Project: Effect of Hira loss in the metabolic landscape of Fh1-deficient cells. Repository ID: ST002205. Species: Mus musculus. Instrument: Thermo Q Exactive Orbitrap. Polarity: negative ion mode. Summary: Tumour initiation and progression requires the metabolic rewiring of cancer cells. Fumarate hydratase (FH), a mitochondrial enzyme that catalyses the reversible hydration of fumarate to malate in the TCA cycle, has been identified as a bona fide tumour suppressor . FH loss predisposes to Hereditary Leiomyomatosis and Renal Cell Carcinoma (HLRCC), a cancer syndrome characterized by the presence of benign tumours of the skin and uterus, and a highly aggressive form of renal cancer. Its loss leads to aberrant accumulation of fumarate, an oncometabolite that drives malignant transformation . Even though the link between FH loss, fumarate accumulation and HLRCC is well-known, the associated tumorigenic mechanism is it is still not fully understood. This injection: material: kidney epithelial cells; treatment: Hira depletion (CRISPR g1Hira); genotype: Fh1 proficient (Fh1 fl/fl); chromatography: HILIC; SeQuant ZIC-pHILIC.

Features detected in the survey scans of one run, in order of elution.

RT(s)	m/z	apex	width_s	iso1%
175	86.025	1.6e5	155	-
175	126.905	9.5e4	54	-
176	277.018	3.6e5	6	-
176	251.068	1.0e5	8	-
176	356.103	9.1e4	12	-
177	167.054	8.9e4	15	-
179	110.976	4.1e5	3	-
179	155.002	2.6e5	9	-
179	175.061	2.0e5	9	-
180	180.034	2.0e5	15	-
180	144.030	2.0e5	10	-
180	128.030	1.7e5	14	-
180	249.064	1.3e5	5	-
180	180.042	1.1e5	8	-
181	103.999	9.3e5	14	-
181	129.020	2.6e5	13	-
181	219.186	9.0e4	16	-
182	110.976	8.8e5	6	-
182	166.062	8.2e4	14	-
184	194.906	4.5e5	66	-
184	196.073	3.2e5	9	-
184	144.067	2.5e5	10	-
184	250.037	1.2e5	41	-
184	312.973	9.0e4	17	-
186	128.030	2.1e5	10	-
187	146.046	7.1e5	8	-
188	203.104	1.4e5	14	-
189	134.047	2.9e5	10	-
189	142.051	1.9e5	40	-
189	339.984	8.4e4	8	-
190	216.088	2.6e5	17	-
190	377.143	2.5e5	85	-
190	167.054	1.0e5	9	-
190	244.131	8.6e4	10	-
191	112.052	5.2e5	6	-
191	202.073	9.9e4	10	-
193	93.035	1.1e6	19	-
193	190.037	1.5e5	14	-
193	194.046	1.4e5	9	-
193	125.900	1.2e5	21	-
195	128.030	2.6e5	12	-
196	84.951	5.0e5	8	-
196	268.740	3.5e5	60	-
196	279.061	2.4e5	24	-
196	256.920	2.3e5	7	-
196	196.029	1.4e5	9	-
196	167.054	9.6e4	23	-
197	130.087	9.6e5	9	-
197	222.765	9.5e4	47	-
198	93.035	1.1e6	16	-
198	128.031	3.0e5	22	-
200	266.741	3.7e5	63	-
200	279.069	8.7e4	13	-
200	150.023	8.3e4	9	-
201	303.001	2.5e5	46	-
201	147.045	1.9e5	6	-
201	125.900	1.2e5	6	-
202	303.998	1.6e5	46	-
202	270.739	1.5e5	29	-
203	87.045	1.0e6	10	-
204	115.021	2.3e5	13	-
204	192.998	2.1e5	14	-
204	217.053	1.3e5	10	-
204	190.016	1.1e5	49	-
205	379.979	2.4e5	46	-
205	147.030	2.4e5	69	-
205	129.033	2.3e5	58	-
205	252.885	1.9e5	46	-
205	125.900	1.8e5	7	-
205	155.002	1.1e5	23	-
205	348.953	1.1e5	9	-
205	210.077	1.0e5	27	-
205	211.009	1.0e5	14	-
205	148.062	9.9e4	8	-
205	79.956	9.4e4	26	-
205	297.154	8.3e4	8	-
207	270.976	7.1e5	9	-
207	288.987	5.4e5	9	-
207	78.919	2.1e5	66	-
207	254.883	2.1e5	46	-
207	461.161	2.0e5	13	35
207	220.793	1.8e5	35	-
207	296.115	1.8e5	22	-
207	269.980	1.6e5	8	-
207	235.073	1.6e5	8	-
207	353.116	1.5e5	12	-
207	287.990	1.5e5	10	-
207	244.064	1.5e5	9	-
207	313.932	1.4e5	13	-
207	232.925	1.4e5	10	-
207	366.964	1.3e5	12	-
207	170.102	1.2e5	23	-
207	176.844	1.1e5	17	-
207	203.057	1.0e5	71	-
207	344.151	9.2e4	13	-
207	185.065	9.0e4	7	-
207	132.868	9.0e4	16	-
207	252.136	8.5e4	13	-
208	221.013	9.1e5	6	-
208	222.045	6.2e5	9	-
